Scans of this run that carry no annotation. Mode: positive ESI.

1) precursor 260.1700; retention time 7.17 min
105.026 (2)
130.063 (2)
133.054 (2)
146.065 (9)
147.071 (5)
159.067 (12)
172.076 (3)
173.084 (2)
175.064 (42)
176.072 (6)
186.067 (3)
187.064 (2)
188.071 (4)
189.078 (7)
202.094 (3)
202.157 (2)
225.230 (2)
258.144 (3)
258.306 (2)
260.168 (100)

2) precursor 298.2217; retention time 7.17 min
144.082 (9)
146.063 (10)
159.070 (40)
160.075 (8)
161.075 (8)
172.081 (40)
173.084 (6)
180.082 (6)
184.080 (18)
186.062 (6)
187.095 (5)
196.068 (6)
212.073 (6)
225.115 (5)
228.100 (7)
276.312 (5)
295.331 (8)
298.221 (100)

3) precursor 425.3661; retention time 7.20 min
173.118 (33)
203.190 (33)
240.231 (30)
258.150 (31)
307.032 (27)
338.340 (30)
407.294 (21)
416.189 (26)
422.363 (29)
423.327 (100)

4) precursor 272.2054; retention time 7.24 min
115.059 (11)
122.908 (9)
146.053 (7)
157.085 (7)
158.069 (14)
159.067 (57)
160.063 (14)
161.097 (10)
167.066 (7)
168.077 (14)
172.074 (73)
173.991 (9)
175.060 (19)
183.065 (8)
184.075 (57)
184.954 (9)
185.080 (51)
186.090 (29)
188.066 (6)
189.078 (9)
198.097 (6)
270.179 (100)

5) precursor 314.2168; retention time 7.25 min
107.959 (7)
116.046 (5)
130.069 (12)
146.064 (8)
147.064 (7)
159.073 (7)
174.053 (7)
175.070 (13)
184.093 (4)
186.054 (16)
188.076 (8)
189.142 (5)
198.097 (5)
202.091 (8)
213.074 (6)
240.102 (6)
254.150 (5)
296.204 (10)
298.215 (9)
312.187 (6)
314.213 (100)

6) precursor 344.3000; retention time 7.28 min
176.066 (22)
186.093 (27)
232.179 (23)
245.177 (30)
247.187 (31)
272.204 (19)
300.234 (32)
315.274 (28)
328.258 (100)
329.269 (66)
330.269 (27)
342.245 (78)

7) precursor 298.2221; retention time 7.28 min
120.063 (9)
146.061 (6)
159.068 (22)
160.072 (5)
167.075 (9)
168.081 (9)
172.076 (19)
173.082 (7)
184.083 (14)
185.103 (7)
186.098 (9)
187.233 (6)
189.061 (8)
230.008 (9)
237.178 (8)
245.137 (6)
296.194 (8)
296.710 (5)
298.218 (100)

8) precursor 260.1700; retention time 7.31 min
130.062 (3)
146.060 (9)
147.069 (12)
148.072 (9)
158.063 (5)
159.071 (8)
161.048 (2)
162.055 (2)
175.064 (49)
176.072 (5)
186.062 (12)
187.061 (3)
188.073 (4)
214.126 (3)
243.162 (2)
258.154 (7)
260.167 (100)

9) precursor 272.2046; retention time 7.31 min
147.066 (4)
158.200 (4)
159.068 (37)
160.076 (12)
168.091 (3)
169.084 (3)
172.076 (12)
173.074 (12)
174.060 (4)
183.063 (6)
184.076 (38)
185.082 (20)
186.097 (6)
188.082 (3)
189.097 (3)
199.096 (8)
202.157 (3)
214.111 (3)
216.102 (3)
268.172 (7)
270.187 (35)
272.205 (100)

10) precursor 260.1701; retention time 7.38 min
130.068 (3)
146.062 (8)
147.074 (13)
149.059 (6)
158.063 (3)
159.066 (4)
162.057 (13)
172.077 (9)
173.086 (4)
174.035 (5)
175.068 (57)
176.069 (11)
177.075 (4)
186.057 (6)
188.071 (18)
189.078 (7)
190.089 (3)
200.096 (4)
201.071 (4)
203.091 (4)
258.177 (4)
260.168 (100)

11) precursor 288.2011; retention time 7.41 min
130.063 (5)
140.047 (5)
146.068 (7)
147.077 (5)
160.073 (11)
172.072 (10)
174.077 (7)
175.061 (28)
176.065 (4)
184.078 (7)
186.061 (26)
187.065 (5)
188.070 (13)
197.095 (5)
199.105 (5)
200.059 (4)
202.084 (5)
216.102 (5)
240.134 (5)
270.184 (5)
286.186 (53)
288.198 (100)

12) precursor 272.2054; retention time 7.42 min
146.062 (5)
159.071 (42)
168.082 (4)
172.082 (14)
183.071 (4)
184.075 (28)
185.084 (23)
186.096 (5)
187.095 (3)
199.096 (4)
201.080 (6)
270.186 (34)
270.334 (4)
272.202 (100)

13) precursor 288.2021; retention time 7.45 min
146.062 (3)
147.071 (18)
159.072 (16)
162.059 (4)
163.062 (3)
175.065 (21)
176.066 (5)
185.086 (3)
186.059 (23)
187.060 (4)
188.075 (19)
190.080 (5)
192.080 (3)
200.086 (5)
202.103 (4)
203.100 (5)
212.063 (3)
216.111 (4)
256.117 (4)
268.046 (3)
286.184 (23)
288.199 (100)

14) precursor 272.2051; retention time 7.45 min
133.083 (8)
159.068 (61)
160.078 (20)
168.090 (9)
172.090 (12)
173.083 (16)
175.070 (6)
183.071 (5)
184.075 (30)
185.085 (15)
186.089 (6)
187.095 (5)
198.090 (27)
222.103 (6)
270.184 (40)
272.204 (100)

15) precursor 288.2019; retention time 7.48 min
133.053 (8)
144.043 (7)
146.068 (15)
147.073 (8)
159.070 (18)
160.057 (8)
166.063 (8)
170.055 (7)
172.073 (15)
175.070 (25)
176.098 (8)
177.083 (11)
186.058 (51)
188.071 (20)
189.076 (9)
190.080 (7)
198.090 (9)
200.068 (10)
214.099 (14)
242.193 (8)
270.179 (10)
286.181 (100)

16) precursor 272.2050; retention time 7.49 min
107.054 (3)
130.063 (5)
159.068 (13)
166.063 (3)
168.080 (4)
172.068 (2)
173.086 (5)
175.067 (7)
176.067 (5)
179.065 (3)
183.062 (4)
184.078 (22)
185.084 (23)
186.091 (4)
187.095 (4)
188.073 (6)
270.187 (32)
270.336 (3)
272.204 (100)

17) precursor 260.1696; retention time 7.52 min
104.048 (4)
130.070 (5)
144.043 (4)
145.055 (4)
146.062 (11)
147.061 (5)
148.072 (3)
158.066 (3)
159.068 (19)
171.070 (3)
175.063 (67)
176.070 (4)
186.069 (4)
187.095 (4)
188.073 (24)
190.080 (10)
203.087 (3)
214.166 (3)
231.122 (4)
258.182 (3)
260.166 (100)

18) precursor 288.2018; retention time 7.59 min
146.059 (4)
147.066 (6)
159.069 (18)
162.055 (5)
172.098 (5)
175.069 (32)
176.067 (3)
177.075 (4)
186.065 (9)
187.057 (4)
188.075 (10)
190.089 (8)
198.099 (4)
201.080 (6)
228.138 (3)
243.127 (3)
270.190 (3)
286.179 (33)
288.199 (100)

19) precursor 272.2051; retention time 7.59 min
134.063 (4)
144.043 (8)
146.062 (10)
159.070 (31)
160.081 (5)
172.080 (4)
173.086 (7)
175.076 (6)
184.079 (21)
185.087 (10)
186.087 (12)
187.094 (3)
188.073 (4)
198.090 (7)
200.069 (6)
242.124 (4)
258.141 (5)
270.188 (50)
272.204 (100)

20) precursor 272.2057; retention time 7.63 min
120.050 (6)
145.059 (7)
146.055 (7)
156.082 (7)
159.070 (64)
160.079 (15)
161.083 (4)
168.088 (10)
172.082 (27)
173.084 (7)
175.064 (7)
182.090 (7)
184.077 (32)
185.081 (24)
186.091 (17)
188.073 (6)
198.099 (10)
200.095 (5)
252.155 (4)
270.193 (20)
272.204 (100)

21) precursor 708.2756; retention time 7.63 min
215.148 (6)
279.123 (6)
299.023 (7)
317.041 (5)
321.178 (4)
333.048 (4)
383.086 (12)
385.097 (7)
415.124 (5)
461.064 (5)
589.293 (4)
595.124 (6)
651.207 (15)
652.215 (14)
653.211 (13)
667.244 (100)
667.752 (6)
668.246 (40)
669.238 (45)
670.244 (10)
671.226 (5)
687.281 (4)

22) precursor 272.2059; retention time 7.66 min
147.064 (4)
158.056 (9)
159.071 (26)
160.076 (6)
166.072 (3)
168.086 (5)
170.064 (5)
172.080 (32)
173.078 (12)
173.187 (4)
174.094 (4)
175.069 (6)
183.063 (5)
183.975 (2)
184.079 (26)
185.084 (14)
186.099 (6)
198.091 (9)
270.188 (23)
272.204 (100)

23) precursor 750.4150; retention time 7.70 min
226.169 (6)
243.943 (7)
251.083 (6)
252.196 (8)
471.136 (11)
487.196 (6)
489.182 (6)
589.518 (6)
617.500 (6)
632.416 (7)
655.306 (6)
693.346 (5)
694.352 (5)
695.368 (7)
709.389 (100)
710.392 (62)
711.386 (72)
712.392 (19)

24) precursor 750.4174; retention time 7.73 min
265.974 (4)
273.069 (4)
316.058 (4)
386.181 (5)
387.271 (4)
523.224 (4)
617.510 (6)
693.347 (15)
694.364 (6)
695.361 (5)
696.406 (5)
709.386 (100)
710.387 (46)
711.094 (5)
711.388 (52)
712.393 (20)
719.408 (5)

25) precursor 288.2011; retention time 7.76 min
145.055 (3)
146.070 (9)
147.077 (5)
156.082 (4)
159.071 (6)
160.081 (5)
162.062 (7)
175.063 (18)
186.058 (17)
187.087 (4)
188.073 (3)
200.096 (7)
201.116 (4)
202.085 (4)
286.184 (34)
288.203 (100)

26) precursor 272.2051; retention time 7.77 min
143.074 (6)
159.070 (47)
160.073 (22)
161.050 (8)
167.076 (5)
168.083 (18)
172.075 (34)
173.086 (23)
175.079 (11)
179.066 (11)
184.080 (54)
185.084 (12)
186.085 (7)
187.087 (9)
188.064 (7)
198.090 (16)
200.069 (7)
204.065 (6)
246.188 (8)
270.185 (49)
272.204 (100)

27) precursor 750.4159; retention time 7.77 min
226.936 (4)
631.421 (6)
639.326 (4)
653.327 (7)
655.346 (4)
663.944 (5)
693.359 (17)
694.366 (9)
709.383 (100)
710.381 (64)
711.386 (50)
712.384 (21)

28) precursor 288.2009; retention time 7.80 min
144.051 (7)
146.063 (12)
154.066 (5)
159.071 (18)
161.042 (7)
162.051 (6)
169.989 (5)
174.057 (6)
175.068 (14)
184.079 (10)
186.057 (33)
187.060 (12)
188.070 (14)
189.076 (6)
198.092 (8)
200.082 (11)
202.103 (5)
215.079 (6)
275.158 (6)
276.991 (11)
286.182 (58)
288.199 (100)

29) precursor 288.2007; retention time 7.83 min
120.057 (7)
147.069 (10)
159.069 (10)
171.063 (8)
172.078 (7)
175.065 (26)
176.068 (5)
184.074 (8)
186.061 (30)
187.065 (14)
188.077 (11)
188.222 (5)
189.080 (5)
198.090 (12)
200.078 (10)
201.080 (7)
234.000 (6)
238.242 (6)
285.295 (5)
286.182 (28)
288.199 (100)

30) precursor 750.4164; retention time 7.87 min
176.991 (9)
288.189 (6)
302.217 (6)
305.239 (7)
430.409 (6)
631.469 (7)
693.353 (7)
694.361 (6)
695.363 (11)
708.355 (5)
709.387 (100)
710.376 (37)
711.387 (55)
712.374 (10)

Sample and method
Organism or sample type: Pseudomonas aeruginosa
Mass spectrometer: microTOF LC
This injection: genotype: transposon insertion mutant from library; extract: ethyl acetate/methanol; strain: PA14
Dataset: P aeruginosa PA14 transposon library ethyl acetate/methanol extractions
